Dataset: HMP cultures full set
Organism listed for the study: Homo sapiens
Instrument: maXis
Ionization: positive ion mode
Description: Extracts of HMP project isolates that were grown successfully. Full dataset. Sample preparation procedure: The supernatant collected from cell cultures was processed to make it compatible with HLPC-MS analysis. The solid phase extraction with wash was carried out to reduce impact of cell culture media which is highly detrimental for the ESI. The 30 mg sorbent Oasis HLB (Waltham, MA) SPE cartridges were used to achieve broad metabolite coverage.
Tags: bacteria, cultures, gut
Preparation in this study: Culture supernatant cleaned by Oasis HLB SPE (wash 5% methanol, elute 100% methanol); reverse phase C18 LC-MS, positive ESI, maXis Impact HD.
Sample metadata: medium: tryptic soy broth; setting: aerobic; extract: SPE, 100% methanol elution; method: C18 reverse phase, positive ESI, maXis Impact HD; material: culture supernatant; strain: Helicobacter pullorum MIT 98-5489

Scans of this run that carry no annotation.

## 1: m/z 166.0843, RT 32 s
-----
120.076: 100
166.083: 29
84.952: 11
121.079: 5
143.994: 3
102.965: 3
131.040: 3
162.006: 3
149.060: 2
-----

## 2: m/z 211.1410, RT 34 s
-----
211.140: 100
183.144: 15
98.054: 11
86.088: 8
185.165: 7
201.014: 7
84.952: 7
114.078: 7
154.070: 6
192.098: 6
204.973: 6
88.947: 6
153.075: 6
123.945: 5
167.946: 5
199.144: 5
167.114: 5
128.945: 5
182.133: 5
143.989: 5
146.957: 5
87.097: 4
-----

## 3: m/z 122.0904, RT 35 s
-----
105.063: 100
122.090: 25
106.067: 13
106.084: 5
79.045: 5
105.034: 3
-----

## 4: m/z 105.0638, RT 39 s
-----
105.064: 100
79.047: 24
103.048: 16
88.056: 6
103.030: 4
-----

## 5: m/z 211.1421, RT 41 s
-----
211.141: 100
86.089: 12
183.144: 11
98.056: 5
109.069: 5
138.121: 4
163.961: 3
155.082: 3
188.999: 3
86.051: 3
169.097: 3
84.951: 3
127.082: 3
154.069: 3
175.113: 3
90.896: 2
178.919: 2
97.056: 2
129.928: 1
149.937: 1
-----

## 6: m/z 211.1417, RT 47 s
-----
211.141: 100
183.144: 15
86.088: 12
173.025: 6
138.123: 6
155.161: 5
190.109: 5
151.035: 5
114.087: 5
203.939: 4
126.072: 4
201.004: 2
185.982: 2
128.958: 2
184.820: 2
-----

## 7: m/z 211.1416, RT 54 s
-----
211.142: 100
183.147: 18
86.090: 6
114.084: 6
154.070: 5
194.110: 5
200.027: 4
98.053: 3
143.989: 3
185.103: 3
196.021: 3
84.948: 3
161.037: 3
172.983: 2
163.033: 2
111.085: 2
188.119: 1
-----

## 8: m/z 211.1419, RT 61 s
-----
211.141: 100
183.149: 22
86.090: 10
114.088: 9
98.051: 7
165.048: 5
183.017: 4
138.124: 4
84.956: 4
132.901: 3
154.070: 3
167.006: 3
82.058: 3
183.107: 2
-----

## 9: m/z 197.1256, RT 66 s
-----
197.127: 100
169.128: 13
98.053: 11
100.070: 7
124.107: 6
126.009: 5
112.107: 4
155.065: 4
84.952: 3
151.113: 3
175.972: 3
194.992: 3
154.072: 3
174.968: 3
119.954: 2
141.123: 2
148.972: 2
151.083: 2
152.102: 2
90.939: 2
170.131: 2
-----

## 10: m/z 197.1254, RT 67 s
-----
197.125: 100
154.069: 13
124.103: 10
169.125: 6
192.999: 4
174.976: 4
128.063: 3
141.130: 3
153.132: 3
180.059: 3
98.053: 2
108.906: 2
-----

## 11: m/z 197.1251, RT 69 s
-----
197.125: 100
154.068: 20
124.106: 14
98.051: 12
169.128: 12
99.056: 9
112.077: 8
108.037: 7
128.016: 7
174.968: 6
180.102: 6
81.028: 5
172.973: 5
150.921: 5
155.034: 4
84.074: 4
100.071: 4
130.056: 3
155.069: 3
114.081: 3
-----

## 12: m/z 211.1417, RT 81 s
-----
211.142: 100
86.090: 11
138.126: 5
114.087: 4
154.072: 3
163.929: 3
167.050: 3
99.944: 2
185.983: 2
86.070: 2
98.052: 2
110.056: 2
125.979: 2
183.139: 2
125.066: 2
143.990: 2
153.065: 2
107.940: 1
168.897: 1
194.114: 1
-----

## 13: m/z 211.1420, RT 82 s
-----
211.142: 100
86.089: 10
168.948: 6
183.142: 5
127.078: 5
136.985: 4
84.954: 4
181.952: 4
138.127: 4
162.007: 3
175.147: 3
178.027: 3
84.070: 3
154.127: 3
98.054: 3
154.077: 3
156.151: 3
193.095: 3
123.038: 3
98.033: 2
186.953: 2
174.984: 2
-----

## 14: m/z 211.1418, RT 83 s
-----
211.141: 100
138.123: 10
86.088: 4
82.933: 3
84.953: 3
149.007: 3
194.117: 3
194.986: 3
198.076: 2
183.144: 2
123.066: 2
-----

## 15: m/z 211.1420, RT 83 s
-----
211.143: 100
86.091: 12
138.127: 9
154.070: 7
164.102: 5
170.966: 5
143.991: 5
183.163: 4
110.066: 4
114.088: 4
198.988: 4
205.983: 4
106.003: 4
110.046: 4
162.002: 3
194.997: 3
147.089: 3
194.119: 3
84.953: 3
182.991: 3
96.990: 3
183.143: 2
-----

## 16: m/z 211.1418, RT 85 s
-----
211.142: 100
86.089: 18
154.067: 14
114.085: 9
125.985: 5
204.978: 5
102.963: 5
155.151: 4
209.200: 4
165.134: 4
148.962: 4
138.126: 3
147.029: 3
209.119: 3
110.056: 3
166.129: 3
170.006: 3
183.145: 3
202.071: 3
143.993: 3
100.935: 3
167.118: 3
-----

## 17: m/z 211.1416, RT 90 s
-----
211.142: 100
154.066: 11
86.087: 10
183.148: 8
98.055: 6
176.989: 5
209.125: 5
166.135: 4
109.037: 4
147.961: 4
188.029: 4
138.046: 4
138.122: 4
165.001: 3
165.936: 3
158.026: 3
128.960: 3
146.991: 3
188.969: 3
82.059: 2
137.987: 2
140.131: 2
-----

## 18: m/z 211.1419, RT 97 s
-----
211.141: 100
183.141: 19
86.088: 15
98.054: 14
114.084: 11
152.154: 7
154.068: 6
155.090: 6
169.104: 6
138.111: 5
97.982: 4
84.033: 4
155.152: 4
131.919: 4
166.125: 3
178.007: 3
-----

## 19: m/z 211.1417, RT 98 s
-----
211.142: 100
154.070: 12
86.089: 9
138.120: 7
183.150: 5
138.140: 4
184.153: 4
109.069: 3
83.078: 3
176.971: 3
167.156: 3
169.082: 3
199.006: 2
155.155: 2
200.949: 2
-----

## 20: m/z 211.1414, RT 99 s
-----
211.142: 100
154.071: 11
138.119: 11
114.086: 7
162.011: 5
84.953: 5
156.980: 5
170.911: 4
151.083: 3
194.108: 3
209.114: 3
-----

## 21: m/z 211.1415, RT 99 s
-----
211.143: 100
154.070: 14
183.141: 13
86.089: 10
194.119: 6
166.114: 5
180.989: 5
150.991: 4
114.086: 4
138.127: 4
97.982: 4
181.097: 3
127.085: 3
169.075: 3
113.854: 3
136.095: 3
195.114: 3
128.081: 3
205.066: 2
-----

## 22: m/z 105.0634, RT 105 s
-----
105.064: 100
103.042: 14
79.046: 4
-----

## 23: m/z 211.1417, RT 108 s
-----
211.141: 100
86.089: 15
98.052: 8
138.123: 6
155.075: 5
183.144: 3
114.086: 3
164.015: 2
166.122: 2
158.901: 2
168.133: 2
155.149: 2
154.072: 2
161.992: 2
168.964: 2
176.979: 2
127.078: 1
188.952: 1
153.042: 1
204.949: 1
167.008: 1
201.000: 1
-----

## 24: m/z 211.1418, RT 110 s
-----
211.143: 100
86.090: 24
183.145: 8
98.055: 7
155.153: 7
181.947: 3
82.055: 3
84.074: 3
114.083: 3
174.006: 3
154.070: 3
138.138: 2
189.017: 2
-----

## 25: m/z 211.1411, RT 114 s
-----
211.141: 100
138.125: 16
154.070: 16
86.090: 11
183.143: 11
114.086: 10
155.152: 8
87.088: 6
168.144: 6
98.049: 6
85.956: 5
140.131: 4
84.929: 4
93.949: 4
107.080: 4
143.994: 4
84.035: 3
182.994: 3
176.974: 3
122.989: 3
120.968: 3
185.161: 3
-----

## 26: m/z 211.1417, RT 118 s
-----
211.142: 100
86.087: 12
138.123: 12
114.083: 5
183.149: 4
185.145: 4
144.089: 4
88.944: 3
168.137: 3
171.110: 3
99.056: 3
195.117: 3
126.123: 2
194.905: 2
84.951: 2
143.997: 2
182.116: 2
-----

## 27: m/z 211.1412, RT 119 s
-----
211.141: 100
86.087: 14
114.094: 5
138.121: 5
98.049: 5
154.068: 5
146.993: 3
153.062: 3
110.055: 3
183.145: 3
154.010: 3
206.031: 3
190.958: 2
-----

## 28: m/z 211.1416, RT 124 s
-----
211.143: 100
114.088: 14
98.053: 11
183.148: 8
86.087: 7
84.952: 6
114.124: 4
127.037: 4
125.980: 3
89.054: 3
138.129: 3
149.942: 3
185.151: 3
193.138: 3
90.970: 3
186.941: 3
181.972: 2
150.941: 2
155.150: 2
102.964: 2
93.064: 2
154.065: 2
-----

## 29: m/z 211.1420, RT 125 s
-----
211.141: 100
183.143: 19
98.052: 15
112.005: 8
127.080: 7
101.041: 7
155.146: 7
186.973: 7
118.993: 6
135.086: 5
138.124: 5
161.999: 5
97.059: 5
168.157: 5
189.934: 5
193.132: 4
166.046: 4
99.981: 3
-----

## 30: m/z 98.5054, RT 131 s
-----
86.997: 100
96.003: 68
95.003: 17
80.928: 12
97.004: 11
-----

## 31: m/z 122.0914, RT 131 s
-----
105.063: 100
122.092: 22
95.043: 5
104.045: 4
79.046: 4
106.065: 4
103.051: 3
81.928: 3
-----

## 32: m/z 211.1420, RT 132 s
-----
211.144: 100
86.090: 12
154.070: 11
138.121: 5
183.145: 4
152.125: 3
165.045: 3
186.967: 3
155.072: 3
180.018: 3
161.998: 3
192.103: 3
84.960: 2
140.140: 2
102.048: 2
166.081: 2
-----

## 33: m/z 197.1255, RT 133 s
-----
197.125: 100
124.106: 18
98.054: 13
141.136: 12
154.068: 12
155.081: 6
158.965: 6
126.053: 4
160.023: 4
167.938: 3
169.156: 3
180.077: 2
-----

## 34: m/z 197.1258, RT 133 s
-----
197.127: 100
169.128: 12
154.071: 4
133.943: 3
151.973: 3
98.051: 3
141.965: 2
159.965: 2
124.101: 2
133.962: 2
123.074: 2
156.976: 2
163.074: 2
137.066: 2
169.042: 2
180.107: 2
195.110: 1
-----

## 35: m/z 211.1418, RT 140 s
-----
211.142: 100
86.089: 15
98.054: 11
138.126: 11
155.151: 6
84.952: 6
183.141: 6
84.038: 6
167.161: 6
86.930: 5
177.072: 5
162.006: 4
140.963: 4
154.066: 4
189.047: 3
139.122: 2
-----

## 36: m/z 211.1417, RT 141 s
-----
211.142: 100
86.089: 12
183.144: 7
138.121: 6
154.069: 5
98.055: 4
207.099: 3
183.116: 3
203.055: 3
166.083: 2
126.015: 2
165.089: 2
184.870: 2
168.133: 2
114.086: 2
167.008: 2
192.900: 2
206.032: 2
123.099: 1
127.033: 1
143.995: 1
206.014: 1
-----

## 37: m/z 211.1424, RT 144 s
-----
211.141: 100
86.089: 11
154.069: 11
138.124: 9
183.140: 8
160.959: 5
98.057: 5
185.066: 4
192.062: 4
84.041: 4
160.117: 3
102.959: 3
125.983: 3
155.071: 3
165.053: 3
165.075: 2
195.113: 2
114.088: 2
137.094: 2
120.940: 2
153.062: 2
-----

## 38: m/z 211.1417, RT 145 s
-----
211.142: 100
86.087: 14
183.156: 5
194.114: 5
98.052: 4
84.954: 4
100.066: 3
138.040: 3
153.013: 3
127.083: 3
138.114: 3
139.122: 2
140.137: 2
155.070: 2
172.949: 2
-----

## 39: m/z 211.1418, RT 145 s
-----
211.142: 100
86.089: 16
84.953: 8
154.068: 8
98.053: 4
155.153: 4
209.028: 4
114.048: 3
138.121: 3
195.120: 3
183.150: 3
197.000: 3
91.045: 2
110.067: 2
130.974: 2
168.943: 2
199.120: 2
152.070: 2
209.119: 1
127.080: 1
-----

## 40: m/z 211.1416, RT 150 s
-----
211.141: 100
86.090: 13
98.054: 12
138.123: 11
183.146: 9
114.090: 6
141.096: 5
166.125: 5
84.951: 5
128.947: 5
147.114: 4
166.059: 4
154.071: 4
192.932: 4
110.974: 3
149.053: 3
209.132: 3
170.046: 3
171.984: 2
206.020: 2
143.977: 2
194.111: 2
-----

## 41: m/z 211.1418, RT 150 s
-----
211.143: 100
86.091: 12
154.073: 9
183.142: 9
147.119: 3
171.107: 3
115.036: 3
120.975: 3
139.097: 2
155.149: 2
194.115: 2
198.079: 2
138.122: 2
114.079: 2
209.126: 2
-----

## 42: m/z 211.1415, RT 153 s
-----
211.142: 100
154.065: 12
86.089: 12
114.085: 6
87.096: 5
183.145: 5
189.947: 4
156.089: 4
163.042: 4
166.087: 3
184.156: 3
164.075: 3
102.966: 3
85.084: 3
194.117: 2
141.122: 2
152.927: 2
-----

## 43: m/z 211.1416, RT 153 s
-----
211.142: 100
86.090: 16
183.148: 11
154.073: 7
98.059: 6
149.938: 5
90.896: 3
209.134: 3
87.095: 3
114.084: 3
137.065: 3
180.074: 3
193.131: 3
138.124: 2
133.970: 2
209.034: 2
-----

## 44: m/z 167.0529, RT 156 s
-----
167.053: 100
139.120: 38
84.953: 29
149.039: 23
151.022: 17
143.995: 17
153.994: 10
111.097: 10
109.098: 9
133.012: 9
120.081: 8
75.018: 7
-----

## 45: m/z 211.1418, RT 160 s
-----
211.142: 100
183.149: 13
154.069: 12
98.054: 9
152.063: 5
196.039: 5
114.086: 4
127.081: 4
138.123: 4
167.071: 4
123.086: 4
193.079: 3
120.977: 3
84.949: 3
86.087: 3
153.062: 3
202.036: 3
167.116: 3
176.023: 3
184.001: 3
186.959: 2
169.075: 2
-----

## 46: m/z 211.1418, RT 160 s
-----
211.140: 100
86.089: 18
138.123: 17
183.147: 9
183.163: 7
194.117: 6
193.057: 6
182.019: 6
171.099: 5
112.987: 5
139.970: 5
125.982: 4
185.160: 4
98.052: 4
114.085: 4
155.151: 4
162.005: 4
183.060: 4
91.051: 3
131.924: 3
195.092: 3
194.083: 3
-----

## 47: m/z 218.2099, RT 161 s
-----
218.207: 100
95.043: 11
173.100: 11
79.041: 10
126.050: 8
177.082: 8
174.948: 7
143.971: 6
175.035: 6
192.989: 6
106.082: 6
216.008: 5
204.949: 5
158.003: 4
-----

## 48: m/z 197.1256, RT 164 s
-----
197.127: 100
154.069: 16
169.126: 13
137.978: 7
98.051: 7
124.102: 6
174.971: 6
100.073: 5
146.075: 5
-----

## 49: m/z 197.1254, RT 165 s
-----
197.126: 100
154.071: 17
169.131: 13
98.056: 9
156.977: 5
173.076: 5
90.940: 4
100.065: 4
127.081: 4
169.087: 4
185.989: 4
124.107: 3
190.061: 3
150.106: 3
195.225: 2
-----

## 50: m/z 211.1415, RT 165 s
-----
211.142: 100
86.089: 14
138.124: 12
98.055: 10
127.087: 7
113.068: 7
183.143: 5
87.093: 5
84.950: 4
201.006: 4
154.070: 4
86.052: 3
122.079: 3
97.058: 3
114.087: 3
139.119: 2
-----

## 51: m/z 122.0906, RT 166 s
-----
105.063: 100
122.092: 36
106.068: 11
79.046: 10
103.046: 8
105.035: 3
93.064: 2
-----

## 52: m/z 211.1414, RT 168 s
-----
211.141: 100
154.070: 10
138.121: 9
183.144: 8
127.083: 7
98.054: 6
138.079: 4
86.090: 4
166.119: 4
165.093: 3
168.935: 3
153.088: 3
141.015: 3
149.939: 3
155.899: 2
-----

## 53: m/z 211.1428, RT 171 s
-----
211.145: 100
154.073: 18
86.090: 17
183.146: 15
138.125: 13
84.954: 12
200.046: 7
114.086: 6
150.965: 6
98.054: 6
162.066: 6
123.035: 4
132.955: 4
175.948: 4
187.006: 4
162.006: 3
204.991: 3
125.978: 3
151.031: 3
182.115: 3
193.960: 3
151.069: 2
-----

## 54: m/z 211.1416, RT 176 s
-----
211.144: 100
86.089: 14
125.985: 5
154.058: 5
105.064: 4
155.147: 4
189.082: 4
138.117: 4
142.995: 3
183.130: 3
122.079: 3
114.085: 3
182.042: 2
98.055: 2
153.004: 2
144.029: 2
149.935: 2
84.951: 2
127.079: 2
173.989: 1
-----

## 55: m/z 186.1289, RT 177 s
-----
163.113: 100
181.120: 22
145.100: 17
127.089: 16
165.111: 16
182.134: 14
151.912: 13
122.064: 12
143.951: 12
89.005: 11
158.130: 11
164.113: 11
163.063: 11
184.085: 11
75.019: 10
97.063: 10
108.909: 10
117.976: 9
165.079: 9
180.020: 9
76.999: 8
179.979: 8
-----

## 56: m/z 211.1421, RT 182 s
-----
211.142: 100
86.089: 25
98.053: 12
183.146: 9
154.071: 8
138.122: 5
139.070: 5
130.981: 4
155.146: 4
184.149: 3
112.987: 3
127.975: 3
88.925: 2
-----

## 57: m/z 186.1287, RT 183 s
-----
163.112: 100
181.124: 82
186.130: 22
116.000: 17
93.031: 14
161.065: 14
181.009: 13
128.046: 12
118.943: 12
153.061: 12
108.951: 11
112.104: 11
75.017: 11
184.083: 11
116.966: 10
126.080: 10
143.047: 10
79.007: 10
99.058: 9
161.011: 9
100.936: 8
162.007: 8
-----

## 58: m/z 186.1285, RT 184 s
-----
163.112: 100
181.121: 27
127.088: 24
164.116: 22
93.031: 20
86.089: 17
75.019: 14
79.014: 11
130.995: 11
138.974: 11
81.009: 10
152.060: 10
173.077: 10
145.097: 9
161.064: 9
122.078: 8
173.019: 8
157.132: 8
140.104: 7
128.091: 7
151.021: 7
84.953: 7
-----

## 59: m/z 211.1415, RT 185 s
-----
211.141: 100
154.069: 21
86.090: 18
167.016: 7
114.085: 6
155.147: 5
167.971: 5
97.059: 5
183.142: 4
137.089: 4
155.074: 4
155.129: 4
194.118: 4
135.995: 4
149.938: 4
98.050: 4
149.005: 4
186.977: 4
143.982: 4
87.092: 3
125.979: 3
207.014: 3
-----

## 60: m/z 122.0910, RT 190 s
-----
105.064: 100
106.065: 17
122.092: 15
103.045: 6
79.042: 4
105.023: 3
115.983: 3
-----

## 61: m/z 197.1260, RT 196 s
-----
197.125: 100
124.106: 19
154.067: 10
111.036: 8
126.075: 7
141.135: 7
100.067: 7
98.054: 6
120.079: 6
177.009: 5
169.127: 5
170.119: 5
172.985: 4
-----

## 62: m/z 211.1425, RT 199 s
-----
211.146: 100
154.071: 20
138.124: 14
98.054: 10
155.151: 10
114.083: 10
197.188: 9
124.094: 7
148.993: 7
190.989: 6
183.127: 5
85.075: 5
86.089: 5
194.112: 5
148.895: 5
131.923: 3
-----

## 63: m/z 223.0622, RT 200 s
-----
223.065: 100
209.009: 26
207.027: 20
210.012: 17
133.046: 12
194.032: 11
216.969: 11
209.031: 9
75.015: 8
167.056: 8
190.992: 7
198.998: 7
159.952: 7
97.018: 6
136.999: 6
198.963: 5
133.009: 5
166.862: 5
127.070: 4
196.973: 4
192.000: 4
208.039: 4
-----
